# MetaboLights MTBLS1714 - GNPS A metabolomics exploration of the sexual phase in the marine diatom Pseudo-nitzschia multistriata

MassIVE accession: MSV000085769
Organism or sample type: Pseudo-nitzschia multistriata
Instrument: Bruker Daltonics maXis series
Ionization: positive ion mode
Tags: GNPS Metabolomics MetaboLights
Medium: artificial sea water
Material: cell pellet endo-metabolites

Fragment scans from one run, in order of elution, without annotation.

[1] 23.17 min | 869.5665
dominant (above 30% of base peak): 487.249 / 869.556
intermediate (5-30%): 429.207 / 444.231 / 445.238 / 459.217 / 459.253 / 460.223 / 472.225 / 473.233 / 474.239 / 488.252 / 531.239 / 532.244 / 591.259 / 592.262
minor (below 5%): 415.191 / 430.214 / 431.221 / 443.223 / 446.243 / 458.209 / 458.246 / 460.257 / 461.232 / 475.246 / 485.233 / 486.239 / 489.229 / 489.255 / 490.233 / 503.243 / 504.249 / 517.222 / 533.249 / 593.270

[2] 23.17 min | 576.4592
dominant (above 30% of base peak): 576.459
intermediate (5-30%): 575.413 / 576.416

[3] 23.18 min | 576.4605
dominant (above 30% of base peak): 576.460
minor (below 5%): 334.237

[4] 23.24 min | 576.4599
dominant (above 30% of base peak): 576.460
minor (below 5%): 334.235

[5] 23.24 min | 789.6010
dominant (above 30% of base peak): 789.601
minor (below 5%): 537.391

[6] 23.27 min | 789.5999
dominant (above 30% of base peak): 789.601
minor (below 5%): 561.392 / 787.601

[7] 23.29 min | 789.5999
dominant (above 30% of base peak): 789.599
intermediate (5-30%): 561.391

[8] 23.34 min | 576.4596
dominant (above 30% of base peak): 576.460
minor (below 5%): 334.237

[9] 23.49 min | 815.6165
dominant (above 30% of base peak): 815.616
minor (below 5%): 587.404

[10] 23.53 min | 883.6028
dominant (above 30% of base peak): 815.616 / 816.620
intermediate (5-30%): 503.246 / 591.261 / 609.273 / 817.623

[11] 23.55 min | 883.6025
dominant (above 30% of base peak): 815.617 / 816.621
intermediate (5-30%): 503.243 / 591.262 / 609.270 / 817.622
minor (below 5%): 869.558

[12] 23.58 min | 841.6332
dominant (above 30% of base peak): 841.633
intermediate (5-30%): 91.054

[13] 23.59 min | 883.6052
dominant (above 30% of base peak): 815.616 / 816.620
intermediate (5-30%): 591.261 / 609.272 / 817.622

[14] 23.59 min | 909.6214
dominant (above 30% of base peak): 841.634 / 842.636
intermediate (5-30%): 459.216 / 481.162 / 495.179 / 496.184 / 628.242 / 629.238 / 630.240 / 843.641 / 844.639

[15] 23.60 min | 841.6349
dominant (above 30% of base peak): 841.633
minor (below 5%): 563.406

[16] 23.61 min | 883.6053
dominant (above 30% of base peak): 815.617 / 816.621
intermediate (5-30%): 591.261 / 817.621
minor (below 5%): 609.270

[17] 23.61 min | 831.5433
dominant (above 30% of base peak): 831.544
intermediate (5-30%): 431.188 / 432.192 / 433.239 / 434.246 / 445.204 / 446.209 / 447.217 / 459.219 / 460.225 / 461.232 / 474.240 / 505.224

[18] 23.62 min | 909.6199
dominant (above 30% of base peak): 841.634 / 842.637
intermediate (5-30%): 481.161 / 496.185 / 569.212 / 628.237 / 629.236 / 630.240 / 843.639

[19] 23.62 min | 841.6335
dominant (above 30% of base peak): 841.632
minor (below 5%): 563.407

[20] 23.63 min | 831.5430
dominant (above 30% of base peak): 831.543
intermediate (5-30%): 419.221 / 431.187 / 432.193 / 433.240 / 445.203 / 446.209 / 447.217 / 459.218 / 460.227 / 461.233 / 505.224 / 533.255
minor (below 5%): 473.234

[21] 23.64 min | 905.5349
dominant (above 30% of base peak): 627.238 / 628.240 / 629.236
intermediate (5-30%): 459.218 / 460.224 / 479.164 / 480.171 / 481.164 / 493.180 / 494.187 / 495.193 / 539.186 / 567.218 / 568.220 / 569.213 / 625.265 / 626.231 / 630.238 / 841.632 / 903.563 / 905.535
minor (below 5%): 458.211 / 461.229 / 465.148 / 473.237 / 496.185

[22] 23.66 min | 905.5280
dominant (above 30% of base peak): 627.237 / 628.240 / 629.234 / 841.631
intermediate (5-30%): 459.218 / 460.222 / 465.149 / 467.201 / 479.164 / 480.167 / 481.177 / 493.179 / 494.186 / 495.192 / 496.184 / 497.189 / 539.184 / 567.216 / 568.221 / 569.214 / 625.263 / 626.229 / 630.237 / 903.559 / 905.533
minor (below 5%): 507.196

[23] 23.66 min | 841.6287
dominant (above 30% of base peak): 841.632
minor (below 5%): 563.407 / 587.406

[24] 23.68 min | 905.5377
dominant (above 30% of base peak): 627.236 / 628.239 / 629.235
intermediate (5-30%): 459.216 / 460.223 / 467.198 / 479.163 / 480.167 / 481.172 / 493.178 / 494.186 / 495.192 / 496.184 / 539.183 / 567.215 / 568.219 / 569.213 / 625.263 / 626.231 / 630.237 / 841.631 / 903.562 / 905.533
minor (below 5%): 443.186 / 445.201 / 465.147 / 497.190 / 507.194 / 540.186 / 626.267

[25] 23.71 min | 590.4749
dominant (above 30% of base peak): 590.476
intermediate (5-30%): 588.552

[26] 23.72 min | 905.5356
dominant (above 30% of base peak): 627.237 / 628.240 / 629.235
intermediate (5-30%): 443.187 / 459.219 / 460.226 / 465.148 / 479.163 / 480.167 / 481.174 / 493.178 / 494.185 / 495.192 / 496.187 / 507.194 / 539.183 / 567.215 / 568.219 / 569.215 / 625.267 / 626.227 / 630.237 / 841.633 / 903.563 / 905.534
minor (below 5%): 445.201 / 458.208 / 465.230 / 466.152 / 467.201 / 497.189 / 503.244 / 885.554

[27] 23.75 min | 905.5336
dominant (above 30% of base peak): 627.237 / 628.241 / 629.236
intermediate (5-30%): 457.201 / 458.208 / 459.218 / 460.225 / 465.148 / 467.199 / 479.165 / 480.168 / 481.171 / 493.180 / 494.186 / 495.192 / 496.192 / 503.245 / 539.184 / 567.216 / 568.219 / 569.214 / 625.266 / 626.229 / 630.237 / 841.631 / 903.563 / 905.534
minor (below 5%): 443.186 / 444.192 / 469.198 / 497.190 / 507.197 / 509.195 / 885.553

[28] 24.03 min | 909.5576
dominant (above 30% of base peak): 631.252 / 909.549
intermediate (5-30%): 632.254
minor (below 5%): 460.225 / 483.180 / 484.185 / 498.201 / 499.211 / 537.225 / 555.235 / 557.215 / 581.214 / 582.218 / 599.226 / 613.241 / 633.259

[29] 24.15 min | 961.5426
dominant (above 30% of base peak): 510.203 / 539.242 / 893.556 / 894.558
intermediate (5-30%): 495.180 / 511.204 / 524.219 / 525.222 / 540.245 / 615.258 / 616.261 / 619.231 / 895.562 / 915.537 / 916.539 / 917.539
minor (below 5%): 561.221 / 637.238

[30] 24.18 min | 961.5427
dominant (above 30% of base peak): 539.242 / 893.555 / 894.558
intermediate (5-30%): 510.202 / 511.204 / 524.217 / 525.223 / 540.243 / 561.222 / 615.258 / 616.260 / 619.227 / 895.561 / 915.536 / 916.539 / 917.543
minor (below 5%): 509.194 / 620.232
